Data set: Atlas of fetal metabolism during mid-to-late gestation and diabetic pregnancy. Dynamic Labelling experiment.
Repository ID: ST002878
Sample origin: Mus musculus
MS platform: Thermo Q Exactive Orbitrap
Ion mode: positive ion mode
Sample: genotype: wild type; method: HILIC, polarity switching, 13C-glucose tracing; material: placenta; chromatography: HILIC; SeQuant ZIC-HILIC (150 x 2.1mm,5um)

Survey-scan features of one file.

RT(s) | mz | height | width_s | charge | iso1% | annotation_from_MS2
237 | 132.1017 | 9.2e4 | 10 | - | - | C6H14NO2+
237 | 198.0869 | 8.8e4 | 27 | 1 | 13 |
240 | 158.1241 | 1.3e5 | 27 | - | - |
240 | 241.1539 | 1.3e5 | 56 | 1 | 14 |
240 | 86.0968 | 1.2e5 | 10 | - | - |
240 | 84.0447 | 8.8e4 | 10 | - | - |
244 | 318.1901 | 9.2e4 | 40 | 1 | 20 |
247 | 200.1278 | 2.0e5 | 27 | 1 | 9 |
247 | 118.0863 | 1.2e5 | 20 | - | - |
247 | 88.0761 | 9.3e4 | 14 | - | - |
251 | 137.0456 | 8.9e6 | 20 | 1 | 5 |
251 | 162.0757 | 8.8e6 | 20 | 1 | 8 | Glutamic acid gamma methyl ester, C6H11NO4 [M+H]+
251 | 130.0498 | 1.8e6 | 20 | 1 | 7 |
251 | 159.0274 | 1.5e6 | 23 | 1 | 6 |
251 | 116.0707 | 1.4e6 | 20 | 1 | 7 |
251 | 84.0448 | 3.1e5 | 17 | 1 | 4 |
254 | 209.0916 | 4.9e5 | 17 | 1 | 10 | Kynurenine, C10H12N2O3 [M+H]+
254 | 192.0651 | 3.1e5 | 17 | - | - | C10H10NO3+
254 | 184.0575 | 1.6e5 | 17 | - | - |
254 | 206.0395 | 1.6e5 | 17 | - | - |
254 | 175.0013 | 1.2e5 | 27 | - | - |
254 | 136.0755 | 1.0e5 | 17 | - | - |
257 | 132.1018 | 6.3e6 | 23 | 1 | 7 |
257 | 86.0968 | 2.4e6 | 23 | 1 | 5 |
257 | 112.0507 | 2.7e5 | 20 | 1 | 4 |
257 | 144.1064 | 2.4e5 | 23 | - | - |
257 | 176.0655 | 1.5e5 | 20 | - | - |
261 | 133.0315 | 3.3e5 | 10 | - | - |
261 | 144.1076 | 3.1e5 | 23 | - | - |
261 | 178.0859 | 1.3e5 | 27 | 1 | 12 |
261 | 144.1093 | 1.1e5 | 20 | - | - |
264 | 144.1016 | 4.4e7 | 23 | 1 | 8 |
264 | 262.1641 | 2.2e6 | 30 | 1 | 12 | CAR 5:0;O, C12H23NO5 [M+H]+
264 | 217.0676 | 4.0e5 | 20 | - | - |
264 | 88.0760 | 1.9e5 | 16 | - | - |
264 | 145.0989 | 1.7e5 | 23 | - | - |
264 | 256.0961 | 8.9e4 | 16 | - | - |
267 | 204.1355 | 2.8e5 | 19 | - | - |
267 | 250.0503 | 1.7e5 | 27 | - | - |
270 | 204.1226 | 1.1e8 | 25 | 1 | 12 | C9H18NO4+
270 | 150.0580 | 2.1e6 | 16 | 1 | 6 | Methionine, C5H11NO2S [M+H]+
270 | 133.0316 | 1.2e6 | 13 | - | - |
270 | 145.0492 | 7.1e5 | 42 | 1 | 9 |
270 | 104.0531 | 4.2e5 | 16 | - | - | C4H10NS+
270 | 113.1155 | 4.1e5 | 65 | - | - |
270 | 205.1208 | 3.5e5 | 19 | - | - |
270 | 186.1120 | 3.4e5 | 16 | - | - |
270 | 85.0290 | 2.6e5 | 28 | - | - |
270 | 85.0279 | 2.6e5 | 25 | - | - |
270 | 194.0219 | 1.3e5 | 16 | - | - |
270 | 76.0762 | 1.1e5 | 19 | - | - |
270 | 347.2165 | 8.8e4 | 16 | - | - |
273 | 291.0690 | 1.3e6 | 16 | 1 | 11 |
277 | 137.0455 | 2.9e6 | 22 | 1 | 6 |
277 | 261.1800 | 4.6e5 | 12 | - | - |
277 | 79.0217 | 1.8e5 | 135 | - | - |
277 | 269.0873 | 1.8e5 | 19 | - | - |
277 | 118.1888 | 1.7e5 | 28 | - | - |
277 | 303.1906 | 1.4e5 | 13 | - | - |
283 | 321.2010 | 2.6e6 | 19 | 1 | 17 |
283 | 118.0712 | 5.0e5 | 15 | - | - |
283 | 118.0748 | 2.4e5 | 33 | - | - |
283 | 118.0520 | 1.4e5 | 31 | - | - |
286 | 118.0897 | 3.3e6 | 28 | 1 | 5 |
286 | 140.0679 | 2.6e6 | 25 | 1 | 5 |
286 | 119.0834 | 2.0e6 | 28 | - | - |
286 | 188.0702 | 1.6e6 | 15 | 1 | 10 |
286 | 118.0804 | 1.2e6 | 28 | - | - |
286 | 118.0931 | 9.0e5 | 28 | - | - |
286 | 205.0967 | 7.4e5 | 15 | - | - |
286 | 118.0944 | 6.1e5 | 25 | - | - |
286 | 352.2428 | 3.6e5 | 18 | - | - |
286 | 236.1618 | 3.3e5 | 21 | - | - |
286 | 235.1523 | 3.2e5 | 21 | - | - |
286 | 235.1749 | 1.8e5 | 15 | - | - |
286 | 235.1488 | 1.1e5 | 12 | - | - |
289 | 118.0862 | 5.6e8 | 28 | 1 | 0 |
289 | 235.1646 | 4.7e7 | 21 | 1 | 11 |
289 | 119.0895 | 3.2e7 | 28 | 1 | 8 |
289 | 257.1464 | 6.3e6 | 28 | 1 | 11 | C10H22N2NaO4+
289 | 491.3037 | 1.6e6 | 21 | 1 | 24 |
289 | 374.2250 | 6.1e5 | 21 | 1 | 20 |
289 | 176.0913 | 1.1e5 | 15 | - | - |
292 | 118.0817 | 3.3e6 | 24 | - | - |
292 | 118.0919 | 1.7e6 | 28 | 1 | 10 |
292 | 118.0791 | 7.0e5 | 24 | - | - |
292 | 118.0729 | 5.4e5 | 21 | - | - |
292 | 156.0417 | 3.8e5 | 28 | - | - |
292 | 273.1202 | 2.6e5 | 24 | - | - |
295 | 118.0779 | 5.8e5 | 24 | - | - |
295 | 118.0671 | 2.8e5 | 24 | - | - |
295 | 118.1057 | 1.7e5 | 15 | - | - |
298 | 218.1381 | 1.7e5 | 30 | - | - |
301 | 248.1486 | 4.4e6 | 15 | 1 | 11 | CAR 4:0;O, C11H21NO5 [M+H]+
301 | 119.0838 | 9.5e5 | 15 | - | - |
301 | 128.9533 | 6.1e5 | 22 | - | - |
301 | 176.1278 | 3.0e5 | 21 | - | - |
307 | 138.0547 | 7.4e6 | 19 | 1 | 8 |
307 | 112.1123 | 4.4e6 | 74 | - | - | C7H14N+
310 | 170.0921 | 1.6e6 | 17 | 1 | 7 | C7H12N3O2+
310 | 72.0813 | 6.4e5 | 10 | 1 | 9 |
310 | 234.0764 | 6.2e5 | 36 | 1 | 8 |
310 | 115.0504 | 6.0e5 | 20 | 1 | 4 |
310 | 133.0606 | 4.8e5 | 20 | 1 | 4 |
310 | 166.0860 | 4.3e5 | 23 | 1 | 10 |
310 | 155.0423 | 9.2e4 | 20 | - | - |
310 | 275.1592 | 8.9e4 | 20 | 1 | 11 |
314 | 72.0813 | 9.7e5 | 17 | 1 | 6 |
314 | 112.0508 | 3.9e5 | 17 | 1 | 5 |
314 | 124.0869 | 2.4e5 | 20 | 1 | 5 | C6H10N3+
314 | 90.0553 | 1.9e5 | 20 | 1 | 3 |
314 | 217.0678 | 1.4e5 | 20 | 1 | 9 |
317 | 212.0946 | 7.8e6 | 56 | 1 | 7 | C7H18NO4S+
317 | 104.0709 | 1.0e6 | 21 | 1 | 4 | C4H10NO2+
317 | 148.0965 | 1.6e5 | 27 | 1 | 6 |
317 | 267.0580 | 1.1e5 | 17 | 1 | 10 |
317 | 162.0498 | 9.5e4 | 17 | - | - |
320 | 88.0761 | 9.5e4 | 33 | - | - |
324 | 188.1278 | 1.8e5 | 24 | 1 | 9 |
324 | 144.9272 | 1.4e5 | 36 | - | - |
327 | 174.0383 | 1.2e5 | 17 | - | - |
327 | 190.0122 | 1.2e5 | 17 | 1 | 5 |
327 | 119.0491 | 1.2e5 | 10 | - | - |
331 | 123.0439 | 6.3e5 | 13 | 1 | 6 |
331 | 130.0861 | 5.6e5 | 20 | 1 | 7 |
331 | 203.1386 | 1.8e5 | 27 | 1 | 10 |
331 | 216.1225 | 1.3e5 | 30 | 1 | 10 |
334 | 182.0809 | 3.1e6 | 13 | 1 | 10 |
334 | 136.0755 | 1.5e6 | 13 | 1 | 8 | C8H10NO+
334 | 165.0543 | 1.4e6 | 13 | 1 | 10 |
334 | 176.1278 | 5.6e5 | 23 | 1 | 8 | C8H18NO3+
334 | 119.0490 | 3.9e5 | 9 | 1 | 9 |
334 | 166.0529 | 2.5e5 | 10 | - | - |
334 | 147.0438 | 2.5e5 | 13 | 1 | 10 |
334 | 166.0720 | 2.3e5 | 19 | 1 | 9 |
334 | 234.1330 | 1.6e5 | 23 | 1 | 14 |
334 | 226.0444 | 1.3e5 | 13 | - | - |
337 | 189.1230 | 1.8e5 | 16 | - | - |
337 | 240.1084 | 1.4e5 | 20 | 1 | 9 |
340 | 169.0353 | 9.7e4 | 13 | - | - |
344 | 116.0750 | 2.7e5 | 16 | 1 | 13 |
344 | 116.0741 | 1.7e5 | 19 | - | - |
344 | 88.0761 | 9.0e4 | 26 | - | - |
347 | 116.0707 | 4.8e7 | 16 | 1 | 0 |
347 | 117.0739 | 3.0e6 | 16 | 1 | 14 |
347 | 70.0657 | 1.0e6 | 13 | 1 | 7 |
347 | 152.0564 | 1.0e6 | 16 | 1 | 5 | C5H6N5O+
347 | 284.0980 | 5.3e5 | 13 | 1 | 10 |
347 | 322.0537 | 3.0e5 | 17 | 1 | 11 |
347 | 112.8960 | 2.2e5 | 16 | - | - |
347 | 247.0570 | 1.7e5 | 17 | - | - |
347 | 327.1573 | 1.6e5 | 16 | 1 | 13 |
347 | 194.0842 | 1.4e5 | 56 | - | - |
347 | 175.0573 | 1.3e5 | 17 | - | - |
347 | 154.0262 | 1.1e5 | 13 | - | - |
347 | 96.9221 | 9.8e4 | 19 | - | - |
350 | 160.0965 | 1.6e6 | 23 | 1 | 7 | C7H14NO3+
350 | 113.1157 | 2.8e5 | 17 | 1 | 4 |
350 | 100.0759 | 9.2e4 | 16 | - | - |
353 | 118.0862 | 3.9e7 | 10 | 1 | 6 |
353 | 204.1226 | 2.2e6 | 10 | - | - |
353 | 146.0809 | 7.4e5 | 16 | 1 | 7 |
353 | 250.0502 | 7.1e5 | 23 | - | - |
353 | 144.1017 | 5.3e5 | 13 | - | - |
353 | 158.1173 | 1.7e5 | 10 | - | - |
353 | 128.9533 | 1.4e5 | 19 | - | - |
357 | 143.0813 | 1.2e6 | 16 | - | - |
357 | 175.1072 | 5.8e5 | 13 | - | - |
357 | 171.1124 | 4.4e5 | 68 | - | - | C8H15N2O2+
357 | 259.0917 | 2.0e5 | 10 | - | - |
357 | 262.1275 | 1.6e5 | 10 | - | - |
357 | 231.1695 | 9.5e4 | 13 | - | - |
360 | 144.9273 | 3.7e5 | 22 | - | - |
360 | 190.1434 | 2.2e5 | 13 | - | - |
360 | 174.1483 | 1.3e5 | 16 | - | - |
363 | 160.9010 | 5.0e5 | 25 | - | - |
363 | 113.1155 | 3.1e5 | 40 | - | - |
366 | 162.1120 | 5.8e8 | 24 | 1 | 8 |
366 | 163.1093 | 2.3e6 | 24 | - | - |
366 | 103.0392 | 5.6e5 | 24 | - | - |
366 | 85.0261 | 9.8e4 | 33 | - | - |
366 | 85.0281 | 8.9e4 | 21 | - | - |
369 | 162.1049 | 3.9e6 | 24 | - | - |
369 | 160.1386 | 1.6e6 | 21 | - | - |
369 | 102.0915 | 9.0e5 | 24 | - | - | C5H12NO+
369 | 162.1231 | 8.1e5 | 24 | - | - |
369 | 200.0678 | 2.0e5 | 18 | - | - |
372 | 321.2374 | 2.4e6 | 12 | 1 | 15 |
372 | 162.1029 | 1.5e6 | 21 | - | - |
372 | 323.2166 | 1.2e6 | 15 | - | - | C14H31N2O6+
372 | 274.0913 | 1.0e6 | 15 | - | - | C11H16NO7+
372 | 160.1239 | 7.9e5 | 21 | - | - |
372 | 162.1009 | 7.5e5 | 21 | - | - |
372 | 310.1121 | 7.0e5 | 12 | - | - |
372 | 292.1017 | 6.0e5 | 12 | - | - | N-acetylneuraminate, C11H19NO9 [M+H-H2O]+
372 | 162.0915 | 4.5e5 | 18 | - | - |
372 | 348.0680 | 3.8e5 | 14 | - | - |
372 | 160.1219 | 3.7e5 | 18 | - | - |
372 | 160.1106 | 2.4e5 | 18 | - | - |
375 | 160.1330 | 3.2e8 | 21 | 1 | 9 | C8H18NO2+
375 | 162.1064 | 3.1e6 | 17 | - | - |
375 | 102.0551 | 1.8e6 | 11 | - | - |
375 | 161.1301 | 1.1e6 | 21 | 1 | 21 |
375 | 101.0599 | 4.5e5 | 21 | - | - |
375 | 319.2584 | 3.3e5 | 12 | - | - |
378 | 146.1173 | 1.3e7 | 21 | 1 | 7 | C7H16NO2+
378 | 120.0655 | 5.7e6 | 14 | 1 | 4 | C4H10NO3+
378 | 160.1259 | 2.3e6 | 21 | - | - |
378 | 74.0605 | 7.7e5 | 14 | - | - |
378 | 144.1019 | 6.2e5 | 12 | - | - |
378 | 84.0448 | 1.0e5 | 9 | - | - |
381 | 126.0219 | 6.0e7 | 12 | 1 | 2 |
381 | 251.0359 | 3.7e6 | 12 | - | - |
381 | 108.0115 | 2.9e6 | 9 | - | - |
381 | 163.9772 | 2.7e6 | 12 | - | - |
381 | 148.0036 | 1.8e6 | 15 | - | - |
381 | 185.9593 | 8.6e5 | 18 | - | - |
381 | 127.0212 | 5.2e5 | 9 | - | - |
381 | 398.0323 | 4.0e5 | 9 | - | - |
381 | 167.0480 | 3.5e5 | 9 | - | - |
381 | 169.9855 | 3.4e5 | 19 | - | - |
381 | 127.0192 | 1.9e5 | 15 | - | - |
381 | 451.9618 | 1.8e5 | 9 | - | - |
381 | 79.0217 | 1.7e5 | 102 | - | - |
381 | 435.9879 | 1.7e5 | 9 | - | - |
381 | 149.9998 | 9.2e4 | 12 | - | - |
384 | 250.0503 | 4.1e6 | 16 | 1 | 7 |
384 | 112.1122 | 3.6e6 | 295 | - | - | C7H14N+
384 | 201.9332 | 1.9e6 | 15 | - | - |
384 | 364.9031 | 3.9e5 | 12 | - | - |
384 | 203.9316 | 2.4e5 | 12 | - | - |
384 | 234.0764 | 2.1e5 | 16 | - | - |
384 | 114.0915 | 1.8e5 | 69 | - | - |
384 | 348.9290 | 1.5e5 | 12 | - | - |
384 | 209.0682 | 1.5e5 | 9 | - | - |
387 | 276.1545 | 3.1e5 | 16 | - | - |
390 | 156.0766 | 8.2e6 | 19 | 1 | 7 | histidine, C6H9N3O2 [M+H]+
390 | 118.0863 | 4.3e6 | 16 | 1 | 6 |
390 | 110.0715 | 2.3e6 | 19 | 1 | 5 |
390 | 204.1225 | 1.7e5 | 13 | - | - |
393 | 144.9272 | 2.7e5 | 75 | - | - |
393 | 178.1068 | 1.2e5 | 16 | - | - |
393 | 157.0737 | 9.1e4 | 16 | - | - |
396 | 252.9505 | 1.3e5 | 13 | - | - |
396 | 88.0761 | 1.0e5 | 81 | - | - |
399 | 176.1278 | 2.0e6 | 19 | 1 | 7 |
399 | 96.9280 | 2.2e5 | 19 | - | - |
403 | 348.0693 | 7.4e6 | 13 | 1 | 11 |
403 | 386.0250 | 1.4e6 | 13 | 1 | 11 |
403 | 160.9011 | 1.3e6 | 22 | - | - |
403 | 559.1565 | 4.7e5 | 13 | 1 | 20 |
403 | 423.9807 | 4.2e5 | 13 | 1 | 12 |
403 | 136.0616 | 3.3e5 | 13 | 1 | 7 |
403 | 84.0448 | 2.9e5 | 9 | - | - |
403 | 370.0512 | 2.1e5 | 13 | - | - |
403 | 408.0069 | 1.4e5 | 13 | - | - |
403 | 461.9365 | 1.2e5 | 13 | - | - |
403 | 279.0469 | 1.2e5 | 22 | 1 | 8 |
403 | 276.1905 | 1.1e5 | 16 | - | - |
406 | 147.0762 | 1.2e7 | 13 | 1 | 10 | C5H10N2O3 [M+H]+
406 | 133.0604 | 6.1e5 | 13 | 1 | 8 |
406 | 208.9722 | 1.2e5 | 13 | - | - |
409 | 130.0498 | 1.2e7 | 25 | 1 | 10 | C5H8NO3+
409 | 132.0654 | 3.0e6 | 19 | 1 | 7 |
409 | 90.0553 | 1.6e6 | 10 | 1 | 8 |
409 | 123.0553 | 9.5e5 | 10 | 1 | 7 |
409 | 185.0320 | 4.7e5 | 16 | 1 | 8 |
409 | 222.9877 | 3.7e5 | 19 | - | - |
409 | 332.5608 | 2.4e5 | 16 | 2 | 23 |
409 | 150.0862 | 1.7e5 | 16 | - | - |
409 | 171.0761 | 1.5e5 | 16 | - | - |
409 | 129.0659 | 1.5e5 | 19 | - | - |
409 | 86.0605 | 1.4e5 | 19 | - | - |
409 | 148.0733 | 1.0e5 | 16 | - | - |
409 | 260.9433 | 1.0e5 | 25 | - | - |
412 | 212.0946 | 6.9e6 | 47 | 1 | 7 | C7H18NO4S+
412 | 664.1146 | 1.0e6 | 16 | 1 | 25 |
412 | 364.0629 | 8.1e5 | 13 | 1 | 12 |
412 | 290.0862 | 7.2e5 | 13 | 1 | 10 |
412 | 326.1072 | 5.6e5 | 13 | - | - |
412 | 308.0970 | 3.6e5 | 13 | - | - |
412 | 402.0188 | 3.0e5 | 13 | - | - |
412 | 702.0704 | 2.4e5 | 16 | 1 | 26 |
412 | 288.0740 | 1.3e5 | 13 | - | - |
412 | 188.1026 | 1.2e5 | 16 | - | - |
412 | 348.0886 | 9.5e4 | 13 | - | - |
415 | 160.9011 | 1.4e6 | 53 | 1 | 1 |
415 | 110.0272 | 4.5e5 | 15 | - | - |
415 | 216.8673 | 9.7e4 | 69 | - | - |
418 | 176.8750 | 4.4e6 | 59 | 1 | 1 |
418 | 94.9299 | 1.9e6 | 38 | - | - |
418 | 308.0898 | 2.4e5 | 12 | - | - |
418 | 314.7865 | 2.0e5 | 47 | - | - |
418 | 232.8412 | 1.6e5 | 53 | - | - |
418 | 298.8126 | 1.4e5 | 66 | - | - |
421 | 258.0952 | 2.6e5 | 21 | - | - |
421 | 258.0980 | 2.0e5 | 18 | - | - |
421 | 284.1054 | 1.9e5 | 21 | - | - |
421 | 362.0824 | 1.1e5 | 21 | - | - |
424 | 258.1094 | 3.3e7 | 21 | 1 | 9 | C8H21NO6P+
424 | 162.1121 | 9.5e6 | 18 | 1 | 7 | C7H16NO3+
424 | 296.0652 | 9.4e6 | 21 | 1 | 8 |
424 | 118.0863 | 5.7e6 | 31 | 1 | 5 |
424 | 148.0601 | 3.9e6 | 12 | 1 | 11 | glutamic acid, C5H9NO4 [M+H]+
424 | 160.1329 | 3.4e6 | 31 | - | - |
424 | 133.0736 | 1.6e6 | 9 | 1 | 7 |
424 | 223.9716 | 5.8e5 | 12 | 1 | 8 |
424 | 102.0552 | 4.7e5 | 15 | 1 | 9 |
424 | 261.9274 | 3.2e5 | 12 | 1 | 11 |
424 | 204.1226 | 2.7e5 | 44 | - | - | C9H18NO4+
424 | 207.9978 | 1.4e5 | 12 | - | - |
424 | 245.9535 | 1.1e5 | 12 | - | - |
424 | 259.1073 | 1.0e5 | 21 | - | - |
424 | 317.8935 | 9.3e4 | 12 | - | - |
424 | 144.1015 | 8.8e4 | 37 | - | - |
427 | 132.0818 | 1.3e6 | 15 | - | - |
427 | 132.0807 | 1.2e6 | 15 | - | - |
427 | 104.1072 | 1.1e6 | 21 | 1 | 6 | C5H14NO+
427 | 170.0322 | 4.6e5 | 15 | - | - |
427 | 280.0912 | 4.1e5 | 21 | 1 | 8 |
427 | 553.1672 | 3.1e5 | 15 | - | - |
427 | 230.9216 | 2.9e5 | 18 | - | - |
427 | 132.0847 | 2.3e5 | 18 | - | - |
427 | 132.0677 | 2.3e5 | 15 | - | - |
427 | 389.1784 | 2.0e5 | 15 | - | - |
427 | 115.0504 | 1.8e5 | 18 | - | - |
427 | 258.1210 | 1.3e5 | 18 | - | - |
427 | 236.9919 | 1.2e5 | 21 | - | - |
427 | 124.9984 | 9.4e4 | 21 | - | - |
430 | 132.0766 | 1.9e8 | 18 | 1 | 2 |
430 | 133.0798 | 9.4e6 | 15 | 1 | 2 |
430 | 90.0553 | 3.5e6 | 18 | - | - |
430 | 133.0736 | 2.3e6 | 9 | 1 | 5 |
430 | 114.0663 | 1.4e6 | 15 | 1 | 3 |
430 | 361.1641 | 6.4e5 | 15 | 1 | 11 |
430 | 525.1530 | 2.3e5 | 15 | - | - |
430 | 343.1634 | 1.6e5 | 21 | - | - |
430 | 252.0770 | 1.6e5 | 19 | - | - |
430 | 207.9881 | 1.4e5 | 15 | - | - |
433 | 230.0953 | 1.1e7 | 19 | 1 | 10 |
433 | 268.0508 | 5.3e6 | 19 | 1 | 9 |
433 | 186.1055 | 1.6e6 | 19 | 1 | 8 | C8H16N3S+
433 | 132.0714 | 1.3e6 | 18 | - | - |
433 | 306.0065 | 3.6e5 | 15 | - | - |
433 | 96.9280 | 3.3e5 | 37 | - | - |
433 | 127.0327 | 1.6e5 | 19 | - | - |
433 | 497.1388 | 1.5e5 | 15 | - | - |
433 | 308.0975 | 1.2e5 | 15 | - | - |
433 | 459.1825 | 1.0e5 | 12 | - | - |
433 | 231.0928 | 9.3e4 | 19 | - | - |
437 | 129.0660 | 1.7e5 | 15 | - | - |
437 | 226.8670 | 1.5e5 | 15 | - | - |
437 | 188.9111 | 1.3e5 | 13 | - | - |
437 | 479.1378 | 9.8e4 | 22 | - | - |
440 | 190.1182 | 4.5e5 | 16 | 1 | 8 |
440 | 247.9117 | 1.1e5 | 12 | - | - |
443 | 162.1122 | 3.6e6 | 16 | - | - | C7H16NO3+
443 | 148.0602 | 2.8e6 | 12 | - | - |
443 | 134.0446 | 7.9e5 | 12 | 1 | 10 |
443 | 88.0397 | 2.2e5 | 12 | - | - |
443 | 209.9561 | 1.8e5 | 16 | - | - |
443 | 106.0501 | 1.5e5 | 19 | - | - |
443 | 249.0533 | 1.2e5 | 16 | - | - |
443 | 116.0343 | 8.8e4 | 12 | - | - |
443 | 144.0653 | 8.7e4 | 12 | - | - |
446 | 222.0287 | 2.1e6 | 25 | 1 | 5 | C5H14NO4P [M+K]+
446 | 216.0627 | 2.8e5 | 25 | - | - |
446 | 254.0183 | 1.8e5 | 22 | - | - |
446 | 176.0551 | 1.6e5 | 13 | - | - |
446 | 90.0547 | 1.4e5 | 16 | - | - |
446 | 158.0447 | 1.3e5 | 13 | - | - |
446 | 259.9844 | 1.1e5 | 25 | - | - |
446 | 162.9555 | 1.0e5 | 29 | - | - |
449 | 146.0922 | 2.3e6 | 16 | 1 | 5 | C5H12N3O2+
449 | 275.0519 | 1.9e5 | 16 | - | - |
449 | 184.0800 | 1.1e5 | 22 | - | - |
449 | 86.0604 | 1.1e5 | 9 | - | - |
452 | 160.1079 | 5.1e5 | 16 | 1 | 7 |
452 | 87.0445 | 3.6e5 | 22 | 1 | 5 |
452 | 184.0644 | 1.7e5 | 25 | - | - |
452 | 243.9801 | 1.2e5 | 29 | - | - |
452 | 185.0704 | 9.5e4 | 29 | - | - |
455 | 184.0730 | 2.7e7 | 29 | 1 | 5 | C5H15NO4P+
455 | 192.0320 | 4.3e5 | 16 | 1 | 11 |
455 | 206.0549 | 2.8e5 | 29 | 1 | 7 |
455 | 146.0268 | 2.3e5 | 16 | 1 | 9 |
455 | 124.9999 | 1.1e5 | 29 | - | - |
455 | 195.0423 | 1.1e5 | 16 | - | - |
459 | 104.0708 | 9.7e5 | 16 | 1 | 5 | C4H10NO2+
459 | 134.0446 | 5.0e5 | 16 | - | - |
459 | 86.0605 | 3.2e5 | 13 | - | - |
459 | 336.1390 | 9.6e4 | 19 | 1 | 17 |
462 | 276.1181 | 9.4e4 | 23 | 1 | 15 |
465 | 176.1028 | 6.3e5 | 16 | 1 | 10 | Citrulline, C6H13N3O3 [M+H]+
465 | 159.0762 | 5.5e5 | 19 | 1 | 13 |
465 | 98.9845 | 1.4e5 | 27 | - | - |
465 | 214.0583 | 1.1e5 | 19 | 1 | 12 |
468 | 152.0486 | 7.5e5 | 16 | 1 | 3 |
468 | 168.0435 | 3.7e5 | 13 | - | - |
472 | 489.1130 | 9.8e5 | 17 | 1 | 15 | Citicoline, C14H26N4O11P2 [M+H]+
